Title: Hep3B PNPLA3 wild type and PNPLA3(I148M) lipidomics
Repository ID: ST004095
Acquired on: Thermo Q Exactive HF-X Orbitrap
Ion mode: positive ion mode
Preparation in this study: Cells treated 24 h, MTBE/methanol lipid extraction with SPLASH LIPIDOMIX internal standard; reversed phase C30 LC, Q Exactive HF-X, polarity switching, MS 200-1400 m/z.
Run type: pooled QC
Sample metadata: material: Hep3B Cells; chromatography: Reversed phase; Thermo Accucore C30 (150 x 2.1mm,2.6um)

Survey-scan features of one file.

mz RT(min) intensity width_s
217.1949 22.38 5.9e5 4
1028.9147 22.38 5.6e5 14
670.6494 22.40 7.4e6 5
1306.2386 22.40 4.6e6 5
800.7277 22.40 2.9e6 5
1980.8360 22.40 1.7e6 4
287.2730 22.40 1.2e6 4
257.2262 22.40 1.1e6 5
259.2418 22.40 8.9e5 4
1005.8573 22.40 8.3e5 24
219.6496 22.40 7.5e5 4
229.1949 22.40 6.8e5 4
1022.9711 22.40 5.5e5 4
1328.2183 22.41 3.2e6 5
1641.5426 22.41 2.0e6 6
338.3415 22.41 1.3e6 193
998.0754 22.41 7.6e5 6
980.8891 22.41 5.6e5 10
1012.9257 22.43 3.5e6 5
603.5343 22.43 1.8e6 5
1615.5259 22.43 1.0e6 7
1646.4959 22.43 6.3e5 6
214.4385 22.43 5.8e5 11
689.6437 22.45 4.1e6 11
1092.9883 22.45 6.8e5 5
716.5517 22.45 6.1e5 88
1933.8048 22.46 1.8e6 5
1018.9361 22.48 5.5e6 5
577.5187 22.48 3.1e6 5
1907.7885 22.48 1.9e6 5
954.2370 22.48 1.4e6 4
971.6998 22.48 1.3e6 4
984.8338 22.48 1.3e6 4
972.7172 22.48 9.3e5 5
955.2267 22.48 8.8e5 4
746.6582 22.49 3.8e6 184
211.1329 22.49 8.3e5 167
710.6814 22.49 6.1e5 10
743.6781 22.49 5.8e5 82
1028.9601 22.50 5.3e6 6
663.6283 22.50 4.1e6 6
668.6167 22.50 2.0e6 186
551.5031 22.50 1.7e6 5
906.8857 22.50 1.0e6 5
1881.7723 22.50 6.9e5 4
941.8508 22.52 6.5e6 5
992.9212 22.52 3.1e6 5
957.8245 22.52 2.2e6 5
760.5834 22.52 1.1e6 193
204.0979 22.52 6.5e5 190
290.2688 22.52 6.1e5 193
826.7430 22.55 2.2e6 5
1067.9744 22.58 6.3e5 20
1283.0683 22.61 7.3e5 5
760.6903 22.61 5.9e5 14
998.8926 22.63 1.0e6 5
1007.8991 22.64 1.2e6 12
750.7125 22.67 2.4e6 5
703.6545 22.67 1.0e6 182
717.6120 22.67 9.8e5 156
1483.3914 22.67 9.6e5 5
946.9161 22.69 2.2e6 6
981.8835 22.69 1.9e6 6
1032.9521 22.69 7.4e5 5
1263.1877 22.70 1.1e6 5
1047.9293 22.70 1.1e6 6
1069.9875 22.70 9.8e5 8
647.6336 22.72 1.6e6 7
1068.9863 22.72 7.4e5 16
925.8557 22.72 7.2e5 5
920.9006 22.73 6.8e6 6
955.8665 22.73 6.5e5 5
1092.9889 22.75 8.0e5 7
1212.9897 22.76 1.4e6 5
1436.3111 22.78 2.0e6 5
780.7222 22.78 6.6e5 5
1414.3333 22.78 6.5e5 5
894.8846 22.80 2.3e6 5
621.6194 22.80 1.2e6 8
1066.9735 22.80 1.0e6 10
1076.0138 22.80 9.1e5 5
760.6745 22.80 6.0e5 11
751.7113 22.81 1.5e6 7
776.7278 22.81 1.4e6 6
1483.3906 22.81 5.5e5 5
750.7123 22.82 1.8e6 5
1457.3750 22.82 1.2e6 9
546.2851 22.84 6.9e5 157
1072.9836 22.87 1.5e6 6
1021.9133 22.89 4.0e6 6
1037.8882 22.89 1.3e6 6
802.7426 22.89 8.2e5 7
1040.9574 22.89 5.8e5 5
717.6737 22.90 1.1e6 8
1056.9893 22.90 6.0e5 6
995.8977 22.91 6.8e6 6
1046.9681 22.91 2.9e6 5
1011.8691 22.91 2.1e6 6
760.6753 22.91 5.6e5 16
1032.9828 22.93 9.5e5 17
